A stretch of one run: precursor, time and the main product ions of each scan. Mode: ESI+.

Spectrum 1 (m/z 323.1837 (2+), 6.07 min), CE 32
mz 51.1496 abund 14, mz 55.7778 abund 11, mz 75.7528 abund 11, mz 81.5176 abund 11, mz 84.0804 abund 19
mz 110.0717 abund 75, mz 156.0773 abund 39, mz 190.8734 abund 17, mz 202.8751 abund 14, mz 208.8871 abund 25
mz 218.8695 abund 41, mz 258.8669 abund 17, mz 275.1265 abund 15, mz 276.8733 abund 13, mz 305.1752 abund 100
mz 305.6780 abund 17, mz 308.9271 abund 18, mz 314.1762 abund 52, mz 323.1821 abund 15

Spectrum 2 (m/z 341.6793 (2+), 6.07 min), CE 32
mz 86.0964 abund 41, mz 87.0554 abund 3, mz 88.0393 abund 11, mz 98.0233 abund 2, mz 110.0714 abund 35
mz 138.0912 abund 3, mz 141.0659 abund 3, mz 141.1022 abund 12, mz 156.0768 abund 86, mz 156.1019 abund 8
mz 157.0792 abund 4, mz 158.0925 abund 8, mz 183.1132 abund 10, mz 184.0960 abund 4, mz 186.0878 abund 7
mz 201.1234 abund 100, mz 202.1264 abund 6, mz 229.1179 abund 9, mz 251.1491 abund 4, mz 269.1603 abund 10
mz 299.1707 abund 4, mz 437.2171 abund 5, mz 454.2394 abund 19, mz 455.2312 abund 7

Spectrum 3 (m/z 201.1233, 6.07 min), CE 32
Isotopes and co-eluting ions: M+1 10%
mz 73.0284 abund 9, mz 84.9595 abund 3, mz 85.0395 abund 3, mz 86.0964 abund 100, mz 88.0393 abund 7
mz 96.0809 abund 6, mz 98.0237 abund 11, mz 100.0393 abund 14, mz 110.0971 abund 2, mz 113.1075 abund 6
mz 138.0914 abund 16, mz 141.1022 abund 39, mz 142.0864 abund 5, mz 156.1020 abund 45, mz 159.0134 abund 3
mz 173.0486 abund 6, mz 183.1129 abund 13, mz 184.0967 abund 12

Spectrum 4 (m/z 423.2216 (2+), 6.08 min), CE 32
mz 70.0651 abund 4, mz 72.0808 abund 40, mz 88.0398 abund 3, mz 112.0877 abund 4, mz 115.0864 abund 3
mz 127.0868 abund 10, mz 142.0856 abund 12, mz 169.0973 abund 7, mz 175.1192 abund 3, mz 183.1138 abund 4
mz 187.1078 abund 100, mz 188.1106 abund 5, mz 201.1236 abund 9, mz 215.1022 abund 27, mz 229.1183 abund 10
mz 239.1486 abund 4, mz 274.1879 abund 5, mz 287.1364 abund 7, mz 304.1638 abund 3, mz 314.1712 abund 2
mz 316.1745 abund 7, mz 403.2291 abund 22, mz 404.2340 abund 3, mz 502.3045 abund 3, mz 532.2736 abund 21
mz 533.2812 abund 3, mz 631.3406 abund 29, mz 632.3394 abund 7

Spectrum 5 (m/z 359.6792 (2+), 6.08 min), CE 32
mz 60.0446 abund 10, mz 84.0442 abund 5, mz 86.0964 abund 5, mz 87.0553 abund 10, mz 101.0710 abund 11
mz 110.0714 abund 26, mz 120.0808 abund 48, mz 121.0844 abund 3, mz 144.0811 abund 8, mz 156.0769 abund 48
mz 157.0797 abund 2, mz 162.0914 abund 16, mz 173.1286 abund 11, mz 201.1235 abund 4, mz 207.1127 abund 100
mz 208.1158 abund 8, mz 220.1186 abund 4, mz 221.1028 abund 6, mz 235.1078 abund 12, mz 248.1143 abund 6
mz 249.0978 abund 10, mz 266.1251 abund 7, mz 267.1090 abund 15, mz 284.1370 abund 6, mz 329.1865 abund 2
mz 350.6737 abund 4, mz 484.2511 abund 19, mz 485.2502 abund 3

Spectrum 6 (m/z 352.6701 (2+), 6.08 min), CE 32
mz 86.0966 abund 13, mz 87.0553 abund 10, mz 88.0390 abund 4, mz 110.0713 abund 57, mz 141.1021 abund 3
mz 156.0769 abund 84, mz 156.1005 abund 3, mz 157.0806 abund 4, mz 158.0926 abund 4, mz 178.0587 abund 6
mz 186.0867 abund 6, mz 201.1233 abund 36, mz 202.1263 abund 3, mz 226.0794 abund 3, mz 229.1179 abund 11
mz 251.1501 abund 3, mz 269.1606 abund 9, mz 295.1527 abund 6, mz 299.1702 abund 3, mz 327.1648 abund 3
mz 339.1643 abund 5, mz 340.1926 abund 3, mz 343.1608 abund 16, mz 344.1596 abund 6, mz 352.6702 abund 100
mz 406.2403 abund 3, mz 408.1834 abund 7, mz 414.1986 abund 16, mz 415.1999 abund 3, mz 436.1787 abund 2
mz 476.2209 abund 4, mz 521.2681 abund 7, mz 549.2628 abund 6, mz 567.3105 abund 3, mz 682.3554 abund 10
mz 683.3469 abund 3

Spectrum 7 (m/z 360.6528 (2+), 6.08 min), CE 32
mz 60.0446 abund 7, mz 86.0965 abund 11, mz 87.0554 abund 6, mz 101.0708 abund 7, mz 110.0714 abund 73
mz 120.0808 abund 27, mz 121.0842 abund 10, mz 144.0803 abund 5, mz 156.0769 abund 37, mz 157.0800 abund 7
mz 162.0917 abund 8, mz 173.1282 abund 6, mz 201.1238 abund 5, mz 207.1129 abund 51, mz 208.1160 abund 25
mz 215.0810 abund 6, mz 223.5946 abund 10, mz 235.1062 abund 5, mz 237.5914 abund 6, mz 238.0853 abund 6
mz 246.5978 abund 13, mz 249.0997 abund 6, mz 267.1113 abund 7, mz 280.1374 abund 16, mz 294.1342 abund 11
mz 294.6295 abund 7, mz 303.1393 abund 61, mz 303.6396 abund 14, mz 308.1314 abund 5, mz 337.6502 abund 5
mz 338.0939 abund 5, mz 351.6474 abund 5, mz 360.6526 abund 100, mz 484.2538 abund 5, mz 485.2543 abund 10
mz 583.2391 abund 7

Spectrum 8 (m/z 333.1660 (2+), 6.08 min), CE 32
mz 69.0702 abund 3, mz 70.0287 abund 4, mz 86.0964 abund 37, mz 88.0394 abund 23, mz 95.0602 abund 2
mz 110.0237 abund 3, mz 110.0713 abund 67, mz 111.0740 abund 3, mz 113.1073 abund 3, mz 115.0500 abund 9
mz 138.0914 abund 5, mz 141.0662 abund 5, mz 141.1022 abund 9, mz 155.1178 abund 18, mz 156.0769 abund 100
mz 156.1010 abund 5, mz 157.0786 abund 5, mz 166.0871 abund 3, mz 169.0599 abund 3, mz 183.1129 abund 33
mz 188.0697 abund 4, mz 201.1234 abund 49, mz 202.1267 abund 3, mz 211.1067 abund 4, mz 254.1496 abund 4
mz 269.1596 abund 7, mz 280.1292 abund 5, mz 280.6436 abund 6, mz 289.1584 abund 11, mz 289.6541 abund 6
mz 315.6464 abund 4, mz 324.1632 abund 3, mz 324.6545 abund 3, mz 340.1992 abund 7, mz 437.2137 abund 27
mz 438.2184 abund 6

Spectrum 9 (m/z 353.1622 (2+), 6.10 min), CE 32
mz 86.0963 abund 18, mz 87.0552 abund 13, mz 88.0387 abund 4, mz 110.0715 abund 70, mz 111.0734 abund 4
mz 156.0770 abund 100, mz 156.1025 abund 3, mz 157.0786 abund 6, mz 158.0925 abund 6, mz 178.0589 abund 9
mz 183.1140 abund 4, mz 186.0885 abund 7, mz 201.1235 abund 46, mz 202.1268 abund 6, mz 226.0810 abund 3
mz 228.1346 abund 5, mz 229.1182 abund 14, mz 251.1521 abund 3, mz 269.1602 abund 13, mz 293.1539 abund 3
mz 295.1609 abund 5, mz 299.1658 abund 4, mz 327.1684 abund 5, mz 339.1641 abund 6, mz 340.1982 abund 4
mz 343.1607 abund 19, mz 344.1606 abund 4, mz 344.6533 abund 4, mz 408.1833 abund 7, mz 414.1963 abund 19
mz 476.2198 abund 5, mz 521.2712 abund 10, mz 549.2643 abund 7, mz 567.2985 abund 4, mz 682.3604 abund 12
mz 683.3569 abund 4

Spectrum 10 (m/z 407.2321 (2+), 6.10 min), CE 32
mz 70.0652 abund 100, mz 72.0806 abund 15, mz 75.5120 abund 8, mz 84.0448 abund 12, mz 86.0968 abund 29
mz 87.0554 abund 33, mz 88.0392 abund 14, mz 110.0716 abund 35, mz 112.0871 abund 12, mz 115.0496 abund 8
mz 132.0769 abund 50, mz 136.0397 abund 11, mz 167.0453 abund 9, mz 181.0642 abund 8, mz 185.0952 abund 7
mz 203.1027 abund 94, mz 209.0552 abund 14, mz 226.0829 abund 21, mz 229.4778 abund 7, mz 239.1500 abund 21
mz 243.1083 abund 34, mz 302.8066 abund 13, mz 341.2111 abund 11, mz 347.1688 abund 18, mz 369.1904 abund 10
mz 381.6908 abund 8, mz 389.7157 abund 27, mz 390.2110 abund 27, mz 398.7169 abund 10, mz 422.2208 abund 9
mz 472.2885 abund 28, mz 480.2957 abund 9, mz 498.2672 abund 11, mz 552.3326 abund 11, mz 571.3535 abund 54

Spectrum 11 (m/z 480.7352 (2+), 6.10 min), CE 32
mz 70.0653 abund 4, mz 72.0809 abund 34, mz 88.0394 abund 3, mz 112.0869 abund 3, mz 115.0868 abund 3
mz 127.0867 abund 9, mz 142.0863 abund 11, mz 169.0973 abund 7, mz 187.1078 abund 100, mz 188.1105 abund 5
mz 215.1027 abund 34, mz 216.1050 abund 3, mz 239.1505 abund 6, mz 241.1308 abund 3, mz 259.0924 abund 3
mz 287.1331 abund 2, mz 314.1711 abund 2, mz 373.6880 abund 5, mz 403.2322 abund 3, mz 416.1770 abund 4
mz 433.2029 abund 4, mz 532.2728 abund 30, mz 533.2782 abund 5, mz 647.2999 abund 21, mz 648.3009 abund 4
mz 746.3689 abund 24, mz 747.3712 abund 6

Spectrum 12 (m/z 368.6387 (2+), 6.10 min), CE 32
mz 82.0532 abund 15, mz 84.0810 abund 8, mz 86.0965 abund 50, mz 88.0394 abund 20, mz 95.0859 abund 6
mz 110.0713 abund 100, mz 112.0875 abund 6, mz 141.1034 abund 7, mz 156.0768 abund 53, mz 159.0909 abund 12
mz 159.3604 abund 6, mz 161.0424 abund 15, mz 183.1119 abund 10, mz 201.1224 abund 39, mz 202.1275 abund 7
mz 229.1164 abund 10, mz 231.5763 abund 20, mz 245.5778 abund 9, mz 246.0737 abund 8, mz 254.5855 abund 33
mz 280.0705 abund 8, mz 281.5850 abund 10, mz 293.6086 abund 17, mz 302.1187 abund 14, mz 311.1280 abund 28
mz 311.6295 abund 8, mz 316.1177 abund 10, mz 316.6147 abund 14, mz 324.1536 abund 19, mz 324.6131 abund 14
mz 351.1336 abund 15, mz 359.6356 abund 23, mz 360.1341 abund 11, mz 368.6378 abund 71, mz 397.0795 abund 14
mz 515.0114 abund 6

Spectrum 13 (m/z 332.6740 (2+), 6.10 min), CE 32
mz 69.0700 abund 4, mz 70.0294 abund 4, mz 70.0655 abund 5, mz 86.0965 abund 37, mz 88.0394 abund 21
mz 110.0713 abund 70, mz 112.0870 abund 4, mz 115.0503 abund 13, mz 138.0918 abund 4, mz 141.0663 abund 6
mz 141.1033 abund 9, mz 155.1183 abund 17, mz 156.0769 abund 100, mz 156.0987 abund 6, mz 156.5927 abund 4
mz 166.0873 abund 4, mz 175.1191 abund 7, mz 183.1129 abund 37, mz 201.1234 abund 52, mz 254.1515 abund 5
mz 269.1620 abund 7, mz 280.1319 abund 4, mz 280.6446 abund 5, mz 289.1585 abund 15, mz 289.6554 abund 6
mz 301.0887 abund 4, mz 312.1786 abund 7, mz 314.1874 abund 17, mz 314.6941 abund 4, mz 315.1985 abund 5
mz 315.6493 abund 5, mz 319.0981 abund 5, mz 323.1940 abund 25, mz 323.6984 abund 9, mz 340.2000 abund 8
mz 437.2148 abund 34

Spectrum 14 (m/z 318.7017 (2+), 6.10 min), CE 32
mz 57.0335 abund 2, mz 60.0808 abund 13, mz 79.2459 abund 2, mz 79.7850 abund 3, mz 84.0809 abund 26
mz 85.0285 abund 98, mz 110.0714 abund 28, mz 129.1009 abund 5, mz 130.0428 abund 3, mz 130.0653 abund 100
mz 130.0863 abund 4, mz 144.1020 abund 7, mz 147.1141 abund 3, mz 156.0764 abund 6, mz 176.0703 abund 46
mz 201.1247 abund 3, mz 202.8714 abund 4, mz 218.8689 abund 3, mz 220.8832 abund 7, mz 260.0913 abund 26
mz 266.1627 abund 7, mz 277.6853 abund 3, mz 284.1711 abund 10, mz 291.6884 abund 13, mz 292.1841 abund 4
mz 299.1980 abund 4, mz 300.6890 abund 10, mz 301.1928 abund 5, mz 304.9404 abund 3, mz 309.6979 abund 15
mz 310.1948 abund 5, mz 318.7024 abund 47, mz 322.9494 abund 4, mz 427.2748 abund 3, mz 444.2830 abund 5
mz 462.3055 abund 3

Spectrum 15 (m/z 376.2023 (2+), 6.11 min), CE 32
mz 60.0447 abund 14, mz 69.4725 abund 4, mz 84.0443 abund 8, mz 84.0809 abund 13, mz 86.0970 abund 5
mz 101.0710 abund 15, mz 101.4352 abund 4, mz 120.0809 abund 40, mz 129.1027 abund 15, mz 130.0880 abund 11
mz 144.0816 abund 4, mz 147.1129 abund 21, mz 162.0917 abund 9, mz 196.1463 abund 6, mz 197.1290 abund 7
mz 207.1129 abund 100, mz 208.1208 abund 8, mz 214.1569 abund 9, mz 235.1079 abund 13, mz 258.1428 abund 10
mz 276.1496 abund 7, mz 323.2675 abund 4, mz 389.2390 abund 9, mz 499.2886 abund 6, mz 500.2733 abund 13
mz 517.2963 abund 17

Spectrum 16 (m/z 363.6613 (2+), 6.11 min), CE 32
mz 66.7929 abund 19, mz 70.0654 abund 24, mz 110.0719 abund 55, mz 147.0454 abund 30, mz 176.0159 abund 47
mz 184.0891 abund 19, mz 201.1240 abund 27, mz 307.7570 abund 22, mz 312.1769 abund 77, mz 335.0680 abund 100
mz 353.6621 abund 22, mz 704.3429 abund 23

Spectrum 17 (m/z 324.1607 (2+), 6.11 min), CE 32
mz 57.8397 abund 5, mz 69.0699 abund 7, mz 75.7344 abund 5, mz 86.0966 abund 18, mz 110.0716 abund 84
mz 115.0505 abund 13, mz 124.0395 abund 9, mz 155.1181 abund 18, mz 156.0769 abund 100, mz 157.0784 abund 6
mz 165.1044 abund 9, mz 166.0865 abund 14, mz 183.1118 abund 24, mz 193.0983 abund 15, mz 211.1081 abund 18
mz 260.5620 abund 5, mz 265.1042 abund 24, mz 308.1220 abund 8, mz 315.6511 abund 12, mz 380.1591 abund 6
mz 384.1893 abund 6, mz 437.2101 abund 17

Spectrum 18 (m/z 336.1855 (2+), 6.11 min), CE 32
mz 95.0491 abund 2, mz 107.0491 abund 8, mz 109.0640 abund 1, mz 110.0714 abund 13, mz 119.0492 abund 13
mz 121.0647 abund 2, mz 123.0440 abund 22, mz 147.0441 abund 14, mz 156.0773 abund 4, mz 160.0867 abund 2
mz 165.0551 abund 16, mz 222.1482 abund 4, mz 263.1653 abund 2, mz 272.1694 abund 3, mz 272.6700 abund 2
mz 281.1752 abund 21, mz 281.6752 abund 7, mz 290.1806 abund 20, mz 290.6828 abund 7, mz 304.1811 abund 21
mz 304.6785 abund 11, mz 313.1833 abund 62, mz 313.6851 abund 20, mz 316.2281 abund 2, mz 327.1817 abund 13
mz 327.6813 abund 6, mz 334.2382 abund 9, mz 336.1864 abund 100, mz 352.2475 abund 12, mz 353.2519 abund 2
mz 366.2625 abund 2, mz 443.2984 abund 2, mz 452.2788 abund 2, mz 461.3143 abund 3, mz 507.3210 abund 2
mz 516.3001 abund 2

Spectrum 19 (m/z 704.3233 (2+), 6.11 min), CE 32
mz 101.0712 abund 16, mz 110.0715 abund 78, mz 126.0552 abund 29, mz 129.1025 abund 11, mz 132.1022 abund 16
mz 138.0542 abund 26, mz 144.0658 abund 24, mz 164.1187 abund 10, mz 186.0762 abund 28, mz 201.1234 abund 32
mz 204.0865 abund 21, mz 209.1393 abund 20, mz 229.1184 abund 7, mz 237.1343 abund 12, mz 245.1849 abund 9
mz 266.1642 abund 6, mz 339.1672 abund 7, mz 343.1613 abund 9, mz 366.1403 abund 7, mz 414.1975 abund 7
mz 462.2459 abund 7, mz 567.2722 abund 13, mz 614.8181 abund 7, mz 704.3278 abund 100, mz 734.3911 abund 7
mz 734.7243 abund 12, mz 759.7309 abund 10, mz 802.0769 abund 12, mz 802.4151 abund 20, mz 802.7529 abund 14
mz 813.7473 abund 8, mz 856.4323 abund 14, mz 856.7742 abund 10, mz 1101.0736 abund 8, mz 1101.5844 abund 11
mz 1171.5211 abund 8

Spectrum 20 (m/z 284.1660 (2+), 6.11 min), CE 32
mz 71.2757 abund 3, mz 71.2834 abund 3, mz 86.0965 abund 16, mz 110.0709 abund 5, mz 138.0525 abund 20
mz 156.0770 abund 13, mz 188.0682 abund 100, mz 269.1592 abund 2, mz 286.0102 abund 3, mz 302.7909 abund 3
mz 454.2390 abund 2

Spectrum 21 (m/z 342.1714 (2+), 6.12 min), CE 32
mz 67.5363 abund 2, mz 70.0292 abund 2, mz 86.0964 abund 46, mz 87.0552 abund 4, mz 88.0391 abund 12
mz 110.0715 abund 37, mz 112.0109 abund 2, mz 120.6473 abund 2, mz 138.0926 abund 4, mz 141.0651 abund 4
mz 141.1024 abund 9, mz 156.0770 abund 81, mz 156.1018 abund 7, mz 157.0800 abund 6, mz 158.0920 abund 7
mz 166.0612 abund 2, mz 183.1136 abund 10, mz 184.0957 abund 2, mz 186.0865 abund 10, mz 201.1233 abund 100
mz 202.1253 abund 9, mz 229.1190 abund 8, mz 269.1628 abund 11, mz 289.6532 abund 2, mz 299.1657 abund 4
mz 340.1970 abund 6, mz 437.2184 abund 4, mz 454.2410 abund 17, mz 455.2429 abund 4

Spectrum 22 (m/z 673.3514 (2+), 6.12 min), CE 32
mz 101.0711 abund 3, mz 105.0660 abund 2, mz 110.0968 abund 2, mz 129.1024 abund 38, mz 130.0504 abund 7
mz 131.0817 abund 15, mz 147.0766 abund 8, mz 155.0821 abund 2, mz 181.0602 abund 3, mz 186.1237 abund 10
mz 199.0704 abund 3, mz 214.1187 abund 6, mz 216.0969 abund 3, mz 217.0824 abund 3, mz 234.1084 abund 10
mz 240.1371 abund 3, mz 242.1135 abund 14, mz 257.1611 abund 3, mz 325.1514 abund 3, mz 343.1589 abund 3
mz 344.1930 abund 3, mz 362.2020 abund 2, mz 419.2280 abund 5, mz 490.2623 abund 6, mz 578.3223 abund 4
mz 589.3309 abund 3, mz 636.3540 abund 5, mz 636.8475 abund 2, mz 642.3544 abund 6, mz 642.8450 abund 4
mz 651.3569 abund 100, mz 651.8582 abund 47, mz 673.3495 abund 33, mz 702.4244 abund 2, mz 713.3796 abund 4
mz 812.4482 abund 3

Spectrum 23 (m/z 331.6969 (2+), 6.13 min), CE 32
mz 60.0558 abund 7, mz 66.3095 abund 2, mz 70.0653 abund 14, mz 81.0699 abund 3, mz 91.6836 abund 2
mz 100.9436 abund 3, mz 110.0721 abund 15, mz 112.0868 abund 11, mz 133.5898 abund 5, mz 136.0756 abund 7
mz 137.0790 abund 4, mz 140.0814 abund 4, mz 155.0859 abund 3, mz 156.0772 abund 14, mz 156.5923 abund 7
mz 157.1051 abund 7, mz 158.0923 abund 4, mz 169.0993 abund 3, mz 175.1189 abund 29, mz 185.0960 abund 4
mz 199.1109 abund 2, mz 201.1261 abund 3, mz 239.1789 abund 2, mz 280.5189 abund 2, mz 294.1660 abund 4
mz 304.6765 abund 6, mz 312.1782 abund 29, mz 313.1842 abund 3, mz 313.6859 abund 60, mz 314.1895 abund 22
mz 315.1990 abund 3, mz 322.6916 abund 100, mz 323.1914 abund 26, mz 331.6966 abund 47, mz 352.7646 abund 2
mz 488.2587 abund 3

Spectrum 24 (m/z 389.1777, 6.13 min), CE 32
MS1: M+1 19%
mz 84.0817 abund 1, mz 110.0712 abund 2, mz 268.1519 abund 1, mz 268.2238 abund 1, mz 389.1780 abund 100

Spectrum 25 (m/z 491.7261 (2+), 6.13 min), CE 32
mz 70.0653 abund 6, mz 72.0808 abund 7, mz 84.0440 abund 5, mz 84.0808 abund 3, mz 86.0969 abund 6
mz 101.0711 abund 2, mz 102.0552 abund 2, mz 110.0711 abund 7, mz 120.0814 abund 3, mz 122.9398 abund 1
mz 127.0877 abund 1, mz 129.1027 abund 4, mz 136.0762 abund 3, mz 187.1080 abund 11, mz 187.1434 abund 1
mz 215.1034 abund 6, mz 239.1509 abund 3, mz 256.1766 abund 1, mz 302.8051 abund 2, mz 362.6943 abund 1
mz 403.2343 abund 3, mz 416.1842 abund 2, mz 427.2049 abund 9, mz 427.7030 abund 2, mz 434.2124 abund 5
mz 434.7094 abund 2, mz 447.3042 abund 3, mz 451.1802 abund 3, mz 483.2246 abund 3, mz 483.7186 abund 1
mz 491.7261 abund 100, mz 532.2759 abund 9, mz 537.2337 abund 1, mz 845.4213 abund 2, mz 960.4793 abund 5
mz 961.4750 abund 1

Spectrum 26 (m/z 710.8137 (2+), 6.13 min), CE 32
mz 101.0714 abund 7, mz 105.0663 abund 7, mz 110.0714 abund 37, mz 120.0814 abund 3, mz 129.1019 abund 16
mz 130.0503 abund 10, mz 136.0747 abund 4, mz 147.0766 abund 13, mz 156.0760 abund 3, mz 161.0931 abund 5
mz 173.1283 abund 4, mz 181.0629 abund 3, mz 185.1651 abund 5, mz 189.0883 abund 4, mz 201.1247 abund 3
mz 216.0981 abund 7, mz 217.1015 abund 3, mz 260.1606 abund 4, mz 284.1620 abund 5, mz 405.1822 abund 3
mz 468.7498 abund 5, mz 597.8106 abund 4, mz 658.3057 abund 3, mz 670.5715 abund 3, mz 670.8356 abund 100
mz 671.3372 abund 47, mz 671.5932 abund 3, mz 696.2949 abund 3, mz 698.5804 abund 3, mz 703.3170 abund 3
mz 706.0784 abund 5, mz 706.3372 abund 4, mz 706.5886 abund 3, mz 768.3901 abund 3, mz 875.4373 abund 4
mz 936.4803 abund 5

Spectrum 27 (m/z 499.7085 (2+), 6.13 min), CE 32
mz 70.0652 abund 100, mz 84.0444 abund 51, mz 84.0809 abund 36, mz 86.0965 abund 13, mz 89.0708 abund 9
mz 101.0710 abund 33, mz 110.0714 abund 48, mz 112.0873 abund 11, mz 115.0864 abund 11, mz 129.1024 abund 36
mz 136.0758 abund 22, mz 157.0991 abund 9, mz 167.0885 abund 10, mz 183.0766 abund 9, mz 183.1140 abund 9
mz 195.0852 abund 10, mz 200.1030 abund 11, mz 261.1562 abund 12, mz 332.2002 abund 8, mz 339.2091 abund 7
mz 367.2088 abund 51, mz 368.2124 abund 8, mz 452.2997 abund 31, mz 480.2920 abund 68, mz 481.2987 abund 17
mz 490.7489 abund 15, mz 491.0028 abund 13, mz 491.2354 abund 10, mz 495.2554 abund 11, mz 495.5039 abund 9
mz 558.2597 abund 16, mz 602.2926 abund 25, mz 602.7855 abund 18, mz 646.3689 abund 14, mz 657.8159 abund 9
mz 664.3864 abund 9

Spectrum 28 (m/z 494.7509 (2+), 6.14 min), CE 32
mz 70.0288 abund 5, mz 70.0651 abund 47, mz 72.0807 abund 31, mz 84.0445 abund 31, mz 84.0809 abund 33
mz 86.0965 abund 24, mz 101.0710 abund 10, mz 102.0546 abund 14, mz 110.0716 abund 44, mz 112.0860 abund 6
mz 120.0812 abund 46, mz 127.0863 abund 7, mz 129.1017 abund 25, mz 130.0854 abund 5, mz 133.0603 abund 5
mz 136.0756 abund 16, mz 156.1024 abund 21, mz 157.1057 abund 6, mz 183.1120 abund 6, mz 201.1236 abund 100
mz 202.1259 abund 6, mz 223.1464 abund 5, mz 229.1176 abund 34, mz 299.6559 abund 5, mz 334.2010 abund 12
mz 379.2210 abund 34, mz 477.2899 abund 9, mz 491.8440 abund 5, mz 526.2488 abund 10, mz 532.2682 abund 19
mz 661.3070 abund 21, mz 760.3805 abund 34, mz 761.3741 abund 9

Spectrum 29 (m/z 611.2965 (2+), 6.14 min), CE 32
mz 86.0965 abund 18, mz 101.0702 abund 4, mz 110.0714 abund 50, mz 111.0737 abund 3, mz 112.0868 abund 3
mz 120.0805 abund 3, mz 129.1021 abund 14, mz 136.0756 abund 7, mz 147.0759 abund 3, mz 156.0768 abund 24
mz 183.1131 abund 3, mz 201.1228 abund 7, mz 226.0804 abund 4, mz 229.1168 abund 4, mz 267.1089 abund 3
mz 280.1304 abund 4, mz 297.1538 abund 10, mz 325.1509 abund 11, mz 424.2260 abund 3, mz 449.2248 abund 5
mz 460.2735 abund 4, mz 532.2712 abund 4, mz 602.2922 abund 4, mz 602.7798 abund 4, mz 606.2942 abund 4
mz 606.5511 abund 3, mz 611.2934 abund 100, mz 669.3260 abund 7, mz 747.0429 abund 4, mz 780.7129 abund 4
mz 781.0455 abund 3, mz 781.3774 abund 5, mz 798.3730 abund 11, mz 799.3693 abund 4, mz 897.4411 abund 4
mz 1066.5104 abund 6

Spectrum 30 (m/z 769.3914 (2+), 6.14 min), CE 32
mz 110.0717 abund 12, mz 120.0806 abund 3, mz 129.1024 abund 11, mz 157.0983 abund 4, mz 166.0621 abund 2
mz 167.0828 abund 2, mz 185.0930 abund 4, mz 186.1243 abund 3, mz 195.0876 abund 3, mz 197.1299 abund 2
mz 204.1366 abund 5, mz 207.1244 abund 2, mz 215.7043 abund 1, mz 216.0957 abund 1, mz 217.1101 abund 2
mz 224.1052 abund 2, mz 231.1098 abund 1, mz 235.1198 abund 6, mz 301.1462 abund 1, mz 323.1849 abund 2
mz 329.1449 abund 2, mz 333.1741 abund 2, mz 389.2550 abund 3, mz 420.2314 abund 2, mz 623.3629 abund 8
mz 657.3270 abund 8, mz 657.8326 abund 2, mz 697.3459 abund 2, mz 697.6780 abund 1, mz 760.3884 abund 4
mz 760.8666 abund 2, mz 765.3685 abund 1, mz 769.3960 abund 100, mz 832.4105 abund 2, mz 1072.5391 abund 2
mz 1216.5870 abund 2

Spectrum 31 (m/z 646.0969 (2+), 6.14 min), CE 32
mz 101.0707 abund 23, mz 102.0555 abund 13, mz 105.0661 abund 27, mz 110.0715 abund 100, mz 129.0658 abund 9
mz 129.1023 abund 100, mz 130.0487 abund 11, mz 130.1053 abund 8, mz 140.0700 abund 8, mz 147.0768 abund 10
mz 156.0771 abund 10, mz 167.0819 abund 10, mz 181.0614 abund 12, mz 185.1652 abund 38, mz 186.1236 abund 10
mz 195.0798 abund 8, mz 201.1231 abund 8, mz 203.1022 abund 6, mz 212.1022 abund 15, mz 213.1590 abund 13
mz 216.0979 abund 24, mz 225.0979 abund 6, mz 226.1588 abund 9, mz 231.0972 abund 8, mz 240.1338 abund 7
mz 284.1372 abund 7, mz 553.7767 abund 6, mz 571.2944 abund 7, mz 699.5755 abund 8, mz 784.3933 abund 12
mz 784.7216 abund 8, mz 785.0549 abund 7, mz 790.0560 abund 6, mz 790.3919 abund 7, mz 790.7251 abund 6
mz 856.4144 abund 8

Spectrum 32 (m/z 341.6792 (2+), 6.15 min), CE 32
mz 76.1335 abund 8, mz 86.0967 abund 45, mz 110.0560 abund 8, mz 110.0708 abund 46, mz 156.0770 abund 75
mz 183.1149 abund 14, mz 201.1235 abund 100, mz 225.9857 abund 8, mz 253.3894 abund 9, mz 454.2418 abund 25

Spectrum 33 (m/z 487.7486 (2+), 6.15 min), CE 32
mz 70.0651 abund 4, mz 72.0807 abund 4, mz 84.0441 abund 6, mz 84.0812 abund 3, mz 86.0965 abund 100
mz 87.0553 abund 3, mz 87.0998 abund 4, mz 88.0393 abund 4, mz 106.0499 abund 14, mz 110.0717 abund 7
mz 120.0807 abund 7, mz 129.1028 abund 5, mz 130.0502 abund 3, mz 147.0768 abund 3, mz 201.1237 abund 6
mz 212.1037 abund 3, mz 219.1341 abund 10, mz 254.1249 abund 7, mz 271.1511 abund 4, mz 322.1398 abund 5
mz 364.6890 abund 8, mz 365.1870 abund 2, mz 370.1695 abund 2, mz 378.6862 abund 5, mz 400.1922 abund 4
mz 444.2827 abund 3, mz 469.2564 abund 2, mz 478.7417 abund 6, mz 528.2534 abund 3, mz 571.2889 abund 5
mz 626.2598 abund 5, mz 643.2806 abund 47, mz 644.2761 abund 10, mz 756.3640 abund 32, mz 757.3613 abund 11
mz 869.4354 abund 3

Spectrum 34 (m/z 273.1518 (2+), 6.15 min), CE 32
mz 55.0542 abund 3, mz 69.0699 abund 5, mz 76.9880 abund 3, mz 81.0702 abund 3, mz 84.0447 abund 5
mz 110.0716 abund 20, mz 141.0729 abund 4, mz 151.0694 abund 3, mz 156.0772 abund 9, mz 164.0760 abund 6
mz 167.0908 abund 6, mz 174.0973 abund 3, mz 176.0946 abund 5, mz 183.1040 abund 4, mz 185.0978 abund 3
mz 199.0973 abund 9, mz 202.8737 abund 3, mz 202.9119 abund 5, mz 206.1035 abund 7, mz 208.1027 abund 6
mz 213.1060 abund 5, mz 218.8683 abund 4, mz 220.1010 abund 5, mz 220.8837 abund 3, mz 232.1389 abund 22
mz 232.6403 abund 6, mz 241.1453 abund 17, mz 241.6432 abund 4, mz 246.1386 abund 6, mz 255.0810 abund 4
mz 255.1416 abund 100, mz 255.6434 abund 32, mz 258.9024 abund 9, mz 264.1468 abund 87, mz 264.6495 abund 25
mz 372.2176 abund 3

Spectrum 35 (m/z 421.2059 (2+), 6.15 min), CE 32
mz 70.0652 abund 14, mz 72.0806 abund 8, mz 73.3077 abund 5, mz 84.0438 abund 5, mz 84.0807 abund 7
mz 86.0967 abund 44, mz 88.0398 abund 6, mz 94.9314 abund 5, mz 110.0713 abund 55, mz 129.1028 abund 7
mz 161.1203 abund 7, mz 166.0615 abund 8, mz 183.1125 abund 8, mz 201.1237 abund 100, mz 225.0968 abund 10
mz 229.1176 abund 23, mz 234.1475 abund 13, mz 235.1175 abund 8, mz 346.1810 abund 7, mz 350.2333 abund 10
mz 354.1384 abund 6, mz 373.1964 abund 7, mz 389.1862 abund 15, mz 404.2829 abund 8, mz 412.7179 abund 7
mz 413.1813 abund 8, mz 421.2073 abund 17, mz 467.2296 abund 6, mz 500.2067 abund 11, mz 608.3309 abund 7
mz 613.2915 abund 23, mz 614.2780 abund 8, mz 642.9954 abund 5, mz 729.1827 abund 6

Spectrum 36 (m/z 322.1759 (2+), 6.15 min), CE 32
mz 55.0390 abund 10, mz 66.6735 abund 9, mz 77.7788 abund 10, mz 88.8416 abund 11, mz 91.0531 abund 11
mz 110.0712 abund 100, mz 119.4642 abund 9, mz 129.1018 abund 13, mz 144.8935 abund 11, mz 147.0716 abund 16
mz 156.0773 abund 73, mz 275.1250 abund 65, mz 293.1334 abund 16, mz 304.1642 abund 98, mz 304.6636 abund 26
mz 313.1721 abund 80, mz 313.6729 abund 16, mz 315.1925 abund 14

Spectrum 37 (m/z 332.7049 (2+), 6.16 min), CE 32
mz 60.2321 abund 7, mz 63.2297 abund 6, mz 70.0651 abund 11, mz 89.1116 abund 6, mz 109.6317 abund 6
mz 110.0712 abund 27, mz 156.5927 abund 18, mz 175.1187 abund 23, mz 277.0821 abund 7, mz 302.7585 abund 9
mz 302.8272 abund 10, mz 312.1852 abund 11, mz 314.6930 abund 9, mz 315.1941 abund 9, mz 323.7011 abund 41
mz 324.2012 abund 16, mz 332.7036 abund 100, mz 421.8759 abund 7, mz 558.2490 abund 7

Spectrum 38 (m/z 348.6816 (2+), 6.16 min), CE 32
mz 60.0812 abund 13, mz 67.0543 abund 7, mz 85.0285 abund 100, mz 86.0312 abund 3, mz 87.0530 abund 3
mz 87.0636 abund 2, mz 103.0384 abund 3, mz 106.0498 abund 3, mz 109.1013 abund 39, mz 110.1041 abund 2
mz 120.0809 abund 4, mz 123.1159 abund 2, mz 127.1116 abund 26, mz 133.1010 abund 4, mz 136.0618 abund 3
mz 144.1026 abund 8, mz 145.0495 abund 31, mz 151.1124 abund 5, mz 271.1557 abund 6

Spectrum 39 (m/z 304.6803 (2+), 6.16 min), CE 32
mz 60.0809 abund 15, mz 61.0843 abund 3, mz 76.0451 abund 4, mz 76.0539 abund 3, mz 81.0700 abund 56
mz 82.0733 abund 29, mz 83.0765 abund 7, mz 84.0449 abund 11, mz 84.0808 abund 4, mz 85.0285 abund 14
mz 86.0315 abund 6, mz 87.0330 abund 4, mz 99.0805 abund 100, mz 100.0839 abund 56, mz 101.0860 abund 29
mz 130.0501 abund 24, mz 143.0958 abund 2, mz 144.1021 abund 4, mz 145.0485 abund 3, mz 145.1062 abund 3
mz 146.0542 abund 2, mz 147.0534 abund 3, mz 148.0606 abund 3, mz 159.1003 abund 2, mz 160.1049 abund 3
mz 161.1083 abund 3, mz 203.2246 abund 2, mz 218.8697 abund 3, mz 244.1257 abund 6, mz 245.1286 abund 25
mz 246.1294 abund 2, mz 272.6714 abund 3, mz 415.2963 abund 7, mz 417.3123 abund 4, mz 433.3078 abund 3

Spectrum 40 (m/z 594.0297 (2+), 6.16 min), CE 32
mz 84.0444 abund 38, mz 84.0809 abund 36, mz 86.0965 abund 100, mz 87.0996 abund 7, mz 91.0542 abund 6
mz 101.0713 abund 15, mz 102.0550 abund 9, mz 110.0715 abund 37, mz 119.0496 abund 6, mz 120.0810 abund 8
mz 129.0687 abund 7, mz 129.1023 abund 27, mz 130.0501 abund 52, mz 136.0756 abund 41, mz 142.1233 abund 7
mz 147.0765 abund 46, mz 187.1441 abund 20, mz 197.1304 abund 13, mz 202.1218 abund 8, mz 212.1051 abund 6
mz 215.1398 abund 12, mz 223.1091 abund 9, mz 350.2328 abund 9, mz 352.1864 abund 9, mz 479.3118 abund 10
mz 578.2785 abund 5, mz 578.5355 abund 5, mz 583.0299 abund 6, mz 583.2804 abund 7, mz 589.7805 abund 10
mz 590.0294 abund 7, mz 594.0349 abund 11, mz 682.3304 abund 6, mz 682.6458 abund 11, mz 682.9706 abund 6
mz 743.3536 abund 6

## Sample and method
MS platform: Thermo Q Exactive HF-X Orbitrap
Run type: pooled QC
Sample: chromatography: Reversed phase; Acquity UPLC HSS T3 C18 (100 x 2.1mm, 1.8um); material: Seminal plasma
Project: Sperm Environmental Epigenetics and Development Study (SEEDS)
